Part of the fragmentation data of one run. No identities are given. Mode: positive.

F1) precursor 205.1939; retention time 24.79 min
MZ           RA
-------------------------
57.006       380
67.087       205
71.058       421
81.002       820
83.118       236
93.128       754
95.010       1371
107.088      2115
109.018      2727
121.058      7211
123.044      2512
135.050      9999
137.131      567
149.090      7641
163.090      3615
177.201      732
205.192      339

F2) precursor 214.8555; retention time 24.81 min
MZ           RA
-------------------------
92.037       8852
129.067      8340
158.964      9672
183.114      9999

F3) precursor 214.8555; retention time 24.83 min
MZ           RA
-------------------------
56.955       517
88.014       455
101.959      547
112.012      580
113.060      902
123.100      399
125.166      373
129.150      565
145.178      720
147.195      216
152.999      1133
156.083      349
158.996      909
173.197      1612
176.845      147
178.193      986
179.200      3491
181.077      1363
187.211      381
196.235      714
197.167      9999
198.042      2510

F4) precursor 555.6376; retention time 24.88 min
MZ           RA
-------------------------
164.100      605
237.030      545
277.215      550
282.302      562
283.299      1588
311.316      1126
325.273      909
351.266      504
370.299      926
415.417      2256
423.362      682
481.269      920
495.457      3974
496.407      497
497.381      743
509.770      1024
512.339      529
520.405      959
537.428      9999
538.456      4008
539.527      1148
547.559      978

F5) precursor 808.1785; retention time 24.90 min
MZ           RA
-------------------------
184.087      3989
269.129      1324
502.556      1849
526.581      2915
527.347      1459
606.722      1514
608.807      4106
609.744      2121
621.865      2132
625.568      4951
636.527      1484
653.436      1728
667.677      2242
668.331      1711
688.520      1520
710.062      1471
748.561      3217
749.611      8412
773.258      1297
776.536      3071
789.387      2810
790.552      9999

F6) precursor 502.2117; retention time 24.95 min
MZ           RA
-------------------------
100.873      8367
171.004      9543
199.137      7294
219.925      7396
269.075      7562
355.166      7992
361.268      9999
482.581      8088

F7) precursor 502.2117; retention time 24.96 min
MZ           RA
-------------------------
282.298      1370
302.302      1286
326.228      1490
354.361      1649
361.222      4659
383.371      2010
388.405      1186
392.392      1360
397.165      2088
426.295      3142
427.427      5089
438.409      1337
440.419      2087
441.314      1749
442.292      1551
443.356      1169
444.150      1257
456.469      3267
459.368      1777
483.286      2268
484.493      9999
485.372      9533

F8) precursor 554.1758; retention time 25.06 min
MZ           RA
-------------------------
184.193      135
265.293      171
271.334      1301
272.341      1205
273.299      419
282.340      893
283.282      2717
284.287      2110
285.272      1085
297.313      129
335.251      121
369.440      289
370.982      235
449.406      179
469.253      290
493.498      129
494.480      183
518.451      144
519.340      151
535.809      386
536.450      2032
537.484      9999

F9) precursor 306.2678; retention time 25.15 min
MZ           RA
-------------------------
135.081      262
149.111      218
151.017      227
165.121      291
175.060      399
176.142      274
177.151      409
182.027      246
191.189      349
205.171      466
210.216      380
218.179      189
222.125      242
224.242      332
247.269      213
250.269      188
261.212      223
271.240      3698
288.204      1694
289.221      9999
289.830      489
306.271      6943

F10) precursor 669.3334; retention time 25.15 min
MZ           RA
-------------------------
181.026      487
245.093      258
283.109      482
301.158      109
313.120      1119
339.171      202
353.188      116
369.183      5771
383.199      135
501.145      153
557.207      3178
613.269      9999
669.332      7631

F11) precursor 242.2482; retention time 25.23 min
MZ           RA
-------------------------
100.068      587
122.067      206
123.086      425
135.158      307
139.106      550
144.133      396
147.176      229
163.184      539
164.174      430
170.135      317
173.073      221
182.227      606
183.165      871
184.170      455
197.190      553
199.093      612
201.139      768
207.250      1271
208.048      349
223.259      354
224.178      2801
225.179      9999

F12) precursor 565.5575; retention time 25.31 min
MZ           RA
-------------------------
248.232      192
265.322      130
266.251      327
267.210      179
282.278      5434
283.262      9999
284.244      5429

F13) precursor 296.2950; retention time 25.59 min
MZ           RA
-------------------------
95.086       256
114.034      460
128.008      687
135.106      340
142.065      1095
149.121      347
156.060      1005
170.113      1282
177.171      312
184.121      1110
198.146      1215
212.154      1125
226.217      1446
240.236      919
243.264      401
247.222      2976
254.259      332
261.229      1424
265.241      2749
278.258      1474
279.185      9999
296.298      7236

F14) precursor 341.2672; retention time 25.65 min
MZ           RA
-------------------------
193.150      120
209.157      205
229.166      105
249.236      179
267.305      246
269.183      9999
269.985      120
281.296      100
285.297      128
287.150      2304
305.332      295
310.318      117
323.287      6620
324.376      313

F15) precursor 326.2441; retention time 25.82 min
MZ           RA
-------------------------
88.048       775
138.059      221
144.973      253
154.055      214
174.895      469
233.931      471
250.996      3129
253.234      284
255.209      273
262.144      244
265.175      237
266.180      1228
267.202      1650
272.157      241
280.305      536
284.166      219
285.180      250
291.174      383
294.232      946
298.369      8926
308.258      9999
309.315      2221

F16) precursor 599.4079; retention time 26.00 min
MZ           RA
-------------------------
128.954      711
196.912      482
214.069      557
219.175      9164
220.178      9999
221.182      3408
263.819      590
433.416      550

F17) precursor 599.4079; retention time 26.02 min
MZ           RA
-------------------------
219.136      6791
220.147      9999
221.136      4558
250.729      245
312.363      366
326.400      195
405.369      326
459.545      177
515.279      504
525.691      425
526.519      420
539.379      177
540.671      332
543.272      177
544.238      191
555.479      169
563.466      226
564.616      268
567.625      179
581.529      1533
582.398      3603
590.994      309

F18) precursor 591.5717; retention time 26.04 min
MZ           RA
-------------------------
282.340      4162
283.299      5859
284.284      1207
292.340      1244
308.284      4253
309.278      9999
310.303      7177
456.324      507
493.405      508
505.910      755
507.260      807
510.297      562
515.518      760
519.634      509
528.380      770
531.428      1826
532.424      1233
533.349      2287
573.479      5488
574.487      4011
575.470      637
582.925      688

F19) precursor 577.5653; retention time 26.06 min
MZ           RA
-------------------------
207.072      101
270.299      1155
273.298      328
282.292      2473
291.296      1193
296.311      2235
308.291      9999
321.318      111
492.314      208
493.226      219
501.552      145
503.671      115
517.366      350
518.508      180
519.271      104
541.722      133
542.586      199
559.595      1359
560.577      864
561.435      111
568.841      282
569.590      252

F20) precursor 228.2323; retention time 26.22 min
MZ           RA
-------------------------
88.123       213
97.122       367
102.077      109
109.150      294
111.149      105
113.121      175
115.067      102
119.157      130
128.160      149
129.058      137
135.130      122
141.137      102
147.163      149
151.128      375
155.101      107
170.212      161
175.135      3503
182.134      108
193.164      8876
210.264      2127
211.208      9999

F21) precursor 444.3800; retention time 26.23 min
MZ           RA
-------------------------
113.085      683
120.966      983
128.954      835
165.055      668
176.993      9999
188.123      730
207.159      782
236.058      598
274.908      765
311.295      4477
339.188      635
365.304      1443

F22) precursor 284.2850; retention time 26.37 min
MZ           RA
-------------------------
124.110      136
136.051      162
137.130      121
138.148      150
143.061      124
150.163      140
151.151      191
152.155      162
164.101      150
165.123      141
171.059      158
179.191      171
185.158      196
186.117      188
199.227      131
214.163      218
227.144      120
247.309      507
248.236      551
249.237      4877
266.258      1262
267.231      9999

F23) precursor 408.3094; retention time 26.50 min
MZ           RA
-------------------------
146.110      312
181.151      310
220.125      1959
221.161      6035
222.182      1667
249.275      1880
250.153      9999
266.180      6132
294.363      679
295.355      281
326.345      1431
327.328      310
334.368      926
347.417      404
348.315      1139
349.287      400
362.358      5991
363.326      9550
376.394      281
390.408      4091
391.409      3022
406.388      2663

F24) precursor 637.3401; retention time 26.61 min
MZ           RA
-------------------------
147.117      102
165.031      1339
229.099      239
239.084      230
241.063      669
297.126      1158
337.024      254
353.188      9999
393.087      638
431.176      108
469.111      147
469.159      185
525.163      932
525.226      2270
581.211      1660
581.288      8896
637.343      9594

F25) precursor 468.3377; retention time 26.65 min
MZ           RA
-------------------------
155.010      144
164.921      178
294.316      5454
295.319      4170
296.323      9999
312.327      1240
313.330      1055
314.333      2993
392.292      151
393.297      216
394.299      971
450.326      478
468.337      244

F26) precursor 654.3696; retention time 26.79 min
MZ           RA
-------------------------
298.216      273
299.318      250
316.325      377
317.305      370
389.071      255
505.577      287
510.379      464
511.327      647
569.289      1350
570.277      449
591.676      294
592.616      258
593.236      870
594.477      827
595.810      410
596.577      705
598.299      430
599.406      318
602.020      254
636.408      1099
637.485      9999
645.546      331

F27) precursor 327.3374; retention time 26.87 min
MZ           RA
-------------------------
133.161      511
169.089      320
175.085      788
237.152      303
243.205      856
249.261      329
250.991      2937
253.237      323
255.224      1626
265.235      398
266.986      661
267.909      323
269.210      821
271.254      895
281.284      500
282.220      1184
285.292      878
291.181      348
292.189      410
299.219      484
309.297      9999
310.323      5029

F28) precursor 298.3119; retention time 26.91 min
MZ           RA
-------------------------
96.065       168
97.100       162
111.083      225
139.160      221
150.068      222
156.051      163
164.147      140
165.185      154
171.176      178
197.189      124
199.114      136
207.194      158
214.241      185
227.239      153
228.182      272
242.194      208
261.286      461
262.285      232
263.204      4658
263.823      126
280.218      1422
281.240      9999

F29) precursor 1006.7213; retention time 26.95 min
MZ           RA
-------------------------
241.160      2474
277.070      9999
291.098      6396
295.214      6205
315.171      3252
333.252      3606
351.224      3039
365.253      4223
369.191      2368
517.496      3613
531.469      2617
535.404      2827
543.474      2839
623.504      3049
627.442      3706
641.521      9574
645.586      5424
659.520      2179
663.584      2464
677.458      2900
921.656      3664
989.786      2641

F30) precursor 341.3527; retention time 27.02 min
MZ           RA
-------------------------
92.871       707
95.086       1021
128.954      9999
206.915      794
209.079      1177
234.918      2501
245.296      994
271.284      2858
312.815      819
324.987      3640
325.989      1564
333.673      841

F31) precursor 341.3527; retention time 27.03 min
MZ           RA
-------------------------
95.115       967
109.122      1212
121.092      1025
128.948      993
133.123      1183
137.064      1472
168.992      1327
209.047      1934
225.241      1319
253.308      3294
255.911      1467
267.146      3245
271.303      2038
277.089      1194
281.306      1758
285.268      2017
299.273      987
305.380      1350
306.294      1227
314.362      1311
323.372      9999
325.092      3007

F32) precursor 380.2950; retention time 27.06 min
MZ           RA
-------------------------
212.086      369
268.133      8173
269.135      651
282.352      103
294.998      131
306.199      100
320.234      277
324.233      5756
325.244      507
344.355      114
352.229      108
362.321      920
363.287      549
380.290      9999

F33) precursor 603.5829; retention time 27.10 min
MZ           RA
-------------------------
184.064      382
265.333      291
273.250      772
279.351      313
291.201      1654
297.145      234
308.296      9999
309.211      305
334.372      266
392.423      330
445.490      249
463.561      300
487.534      346
491.442      425
518.667      451
519.403      417
543.755      406
545.132      1467
546.428      222
585.541      928
586.447      662
587.504      398

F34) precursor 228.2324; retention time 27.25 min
MZ           RA
-------------------------
69.092       525
88.037       3620
99.988       860
102.060      2731
111.069      625
112.144      643
114.092      646
120.955      457
128.159      2672
136.035      631
143.947      623
154.122      1888
167.178      716
168.113      607
174.163      417
175.202      4200
182.218      835
186.205      1143
186.849      563
193.183      4853
210.254      7826
211.184      9999

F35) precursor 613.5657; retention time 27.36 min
MZ           RA
-------------------------
318.150      668
343.201      374
344.302      390
356.332      579
357.106      1290
358.161      369
371.380      405
373.223      449
408.710      532
475.545      593
499.255      341
502.533      1559
528.494      742
529.398      420
552.938      410
555.345      620
568.679      368
571.443      934
595.467      1145
596.509      9999
597.604      1456
605.159      398

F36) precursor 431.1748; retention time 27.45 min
MZ           RA
-------------------------
160.949      9569
179.062      1821
208.978      679
215.225      612
224.957      5234
243.014      741
279.151      595
303.267      591
311.197      6088
312.332      1606
319.007      5678
320.912      8725
335.266      2878
341.124      684
342.064      865
343.080      4926
371.233      720
373.340      727
375.155      9999
376.243      863
413.281      2148
414.308      860

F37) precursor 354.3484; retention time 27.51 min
MZ           RA
-------------------------
103.044      6229
109.062      839
119.100      400
130.050      347
151.123      963
175.136      4766
196.793      346
198.993      341
213.197      449
264.296      1014
267.163      644
269.088      651
282.296      613
283.252      499
291.053      666
293.704      454
295.243      501
310.190      458
318.392      845
319.369      1525
336.347      9999
337.381      5178

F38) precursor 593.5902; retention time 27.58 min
MZ           RA
-------------------------
261.240      188
262.326      269
279.265      191
280.306      290
281.319      234
296.270      6118
297.268      9999
298.275      7895
340.017      210
376.347      366
393.284      367
468.414      167
506.243      166
508.585      252
510.418      2724
533.345      314
536.411      180
575.620      1617
576.567      500
577.387      194
585.513      261
593.597      1117

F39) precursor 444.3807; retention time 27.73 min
MZ           RA
-------------------------
194.166      1000
255.177      1268
270.898      818
293.071      686
297.364      1026
300.324      6867
301.353      710
325.209      910
357.164      703
359.221      1727
360.149      1394
381.437      1332
384.453      1282
386.276      2453
387.477      1320
388.260      2397
393.271      864
401.296      684
409.295      988
426.484      9999
427.406      6852
429.205      4970

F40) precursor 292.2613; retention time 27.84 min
MZ           RA
-------------------------
109.101      383
128.954      2226
149.137      241
204.249      263
205.783      237
206.977      851
211.110      213
224.124      225
231.157      229
274.181      354
274.264      944
275.199      466
281.181      240
282.124      233
289.828      261
292.261      9999

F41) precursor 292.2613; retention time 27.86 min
MZ           RA
-------------------------
81.088       604
95.126       1754
123.972      554
128.921      1289
149.099      735
164.113      712
166.172      582
170.210      1147
179.150      1196
180.208      685
189.025      1194
192.188      1108
207.067      2361
218.227      766
232.169      676
234.191      833
235.077      1156
239.231      1119
251.023      638
257.313      889
274.340      9999
275.331      8295

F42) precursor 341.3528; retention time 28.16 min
MZ           RA
-------------------------
133.150      322
149.065      551
205.185      347
209.227      477
223.170      324
242.272      458
251.239      332
253.137      435
259.977      587
263.253      382
267.260      2676
269.307      901
281.228      1698
285.096      847
296.275      326
299.302      1295
305.322      517
307.188      331
308.164      320
309.287      496
323.229      9999
324.299      3517

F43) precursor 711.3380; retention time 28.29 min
MZ           RA
-------------------------
119.872      610
227.783      438
267.154      442
276.790      451
354.295      438
369.183      9999
447.172      2154
466.568      447
599.152      475
621.322      610
653.340      1117

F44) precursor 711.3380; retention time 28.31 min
MZ           RA
-------------------------
351.345      104
369.165      1644
379.412      105
447.172      371
591.602      105
597.328      490
613.571      218
614.661      318
619.434      186
626.208      296
627.081      134
651.780      272
653.300      9999
653.978      172
655.447      252
667.177      146
671.220      122
675.631      189
692.753      205
694.430      214
699.689      187

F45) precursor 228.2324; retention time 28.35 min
MZ           RA
-------------------------
96.093       370
100.109      370
107.073      806
114.104      1007
116.025      617
126.148      855
128.053      623
130.087      1397
136.018      834
137.059      672
153.094      623
155.201      610
158.197      287
170.214      1472
175.121      1464
186.226      452
192.185      2190
193.053      5984
199.180      364
200.239      741
202.814      563
211.224      9999

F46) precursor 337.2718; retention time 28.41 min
MZ           RA
-------------------------
95.050       990
97.046       717
109.087      1099
123.103      931
149.109      789
151.145      1351
193.162      790
197.206      906
205.096      601
211.147      555
238.210      542
239.215      653
277.348      809
279.122      1324
281.332      834
283.264      3728
292.287      723
295.274      702
301.262      1475
307.324      7714
309.376      651
319.299      9999

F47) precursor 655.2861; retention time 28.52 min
MZ           RA
-------------------------
99.026       141
101.023      121
117.071      119
147.116      162
329.098      320
330.101      514
331.093      713
355.003      132
370.185      121
387.159      157
409.067      247
410.066      511
411.061      780
487.096      301
541.160      213
542.162      1324
543.159      4797
598.224      1422
599.223      9999
655.285      4658

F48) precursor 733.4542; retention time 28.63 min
MZ           RA
-------------------------
184.035      9999
185.063      1467
237.077      1003
284.098      1128
378.860      1008
429.313      897
479.344      831
541.433      1107
548.690      1025
591.576      984
611.817      1016
645.676      878
648.385      1850
669.828      1986
673.475      2964
675.632      1511
676.495      1033
689.660      839
698.555      2113
715.598      5844
716.565      7504
720.615      1046

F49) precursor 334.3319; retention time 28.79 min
MZ           RA
-------------------------
123.081      285
135.043      238
165.179      301
179.130      266
182.148      220
184.092      401
196.199      491
198.186      281
210.193      399
212.146      335
219.246      382
222.223      286
224.259      536
233.204      267
236.219      311
240.287      210
250.275      640
252.264      470
264.293      635
278.323      444
299.282      3591
317.308      9999

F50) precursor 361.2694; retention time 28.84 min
MZ           RA
-------------------------
95.085       62
123.883      60
148.053      76
172.805      60
251.047      87
263.047      344
287.077      62
305.094      1144
307.109      84
314.268      56
319.109      109
359.254      330
361.270      9999

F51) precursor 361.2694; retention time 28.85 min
MZ           RA
-------------------------
115.038      1403
205.228      608
211.250      547
216.973      641
221.000      1094
222.157      730
247.190      855
260.299      877
273.264      930
287.229      860
289.077      592
301.253      716
302.311      791
305.081      9999
306.152      1961
307.216      1455
315.287      815
325.317      675
333.336      748
343.370      6804
344.311      1762
359.410      685

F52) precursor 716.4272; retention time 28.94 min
MZ           RA
-------------------------
165.064      561
184.214      1644
207.153      4621
285.174      704
356.010      536
410.274      9999
548.236      5302
575.635      660
586.452      829
604.444      2264
618.793      671
631.672      695
649.427      565
655.713      531
657.902      948
660.452      4504
671.884      544
681.682      820
690.292      1460
698.080      530
698.762      2519
699.668      3659

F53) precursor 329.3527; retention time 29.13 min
MZ           RA
-------------------------
98.984       9999
128.953      1529
139.840      749
151.045      802
171.184      759
174.993      1116
187.111      1280
195.035      1791
196.032      758
197.079      1018
203.145      1039
226.887      1937
255.121      1481
268.259      953
299.315      1490
301.329      4088
311.313      2276

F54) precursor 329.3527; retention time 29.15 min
MZ           RA
-------------------------
123.029      777
150.932      755
175.023      1494
183.119      1054
187.202      776
189.196      965
207.165      1150
209.114      1611
217.116      1493
227.266      1351
231.205      781
241.267      1024
245.154      1498
250.943      4496
252.953      9999
254.046      1654
255.051      1318
268.319      755
273.202      811
300.305      1543
311.379      9161
312.202      4041

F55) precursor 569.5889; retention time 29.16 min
MZ           RA
-------------------------
99.890       143
101.083      151
164.921      243
179.145      166
194.047      146
268.201      175
284.295      5327
285.299      9999
286.302      5419
294.223      129
478.256      148

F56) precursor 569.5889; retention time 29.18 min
MZ           RA
-------------------------
284.312      5122
285.293      9999
286.280      5322

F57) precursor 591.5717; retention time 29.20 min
MZ           RA
-------------------------
184.034      434
195.149      228
306.293      4355
307.379      9999
308.322      7040
397.454      214
451.233      531
505.321      277
506.519      767
507.207      626
515.577      203
525.478      245
531.650      1116
532.599      264
533.344      254
534.224      599
547.840      684
570.096      202
573.612      2187
574.552      2414
575.657      269
582.929      352

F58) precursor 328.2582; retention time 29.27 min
MZ           RA
-------------------------
138.057      187
169.168      192
175.205      278
201.201      201
205.259      206
212.151      185
237.190      222
250.921      855
251.985      709
252.977      2124
254.241      190
255.230      409
267.257      458
271.942      190
273.118      348
283.299      222
286.208      210
296.271      332
310.318      9999
311.282      1541
312.193      260
320.362      210

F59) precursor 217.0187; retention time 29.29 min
MZ           RA
-------------------------
115.108      627
121.014      551
132.956      743
144.079      897
155.138      7807
157.059      6054
157.997      325
171.103      500
173.077      8559
175.043      1319
183.209      471
188.999      1407
199.094      9999
200.016      1222

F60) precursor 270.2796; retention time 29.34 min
MZ           RA
-------------------------
116.067      1320
122.116      541
159.181      830
161.074      545
164.157      689
169.221      486
172.145      589
181.085      410
182.111      593
185.005      937
187.198      662
200.200      432
206.864      2079
208.246      553
210.097      408
212.157      846
224.061      577
228.128      1118
234.258      2298
235.267      3546
252.262      9999
253.231      8422

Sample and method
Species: Homo sapiens
Instrument: LTQ Orbitrap Velos
Treatment: icMERS-CoV infection
Method: lipidomics, positive mode
Time: 3 hours
Material: Calu-3 2B4 cells
Dataset: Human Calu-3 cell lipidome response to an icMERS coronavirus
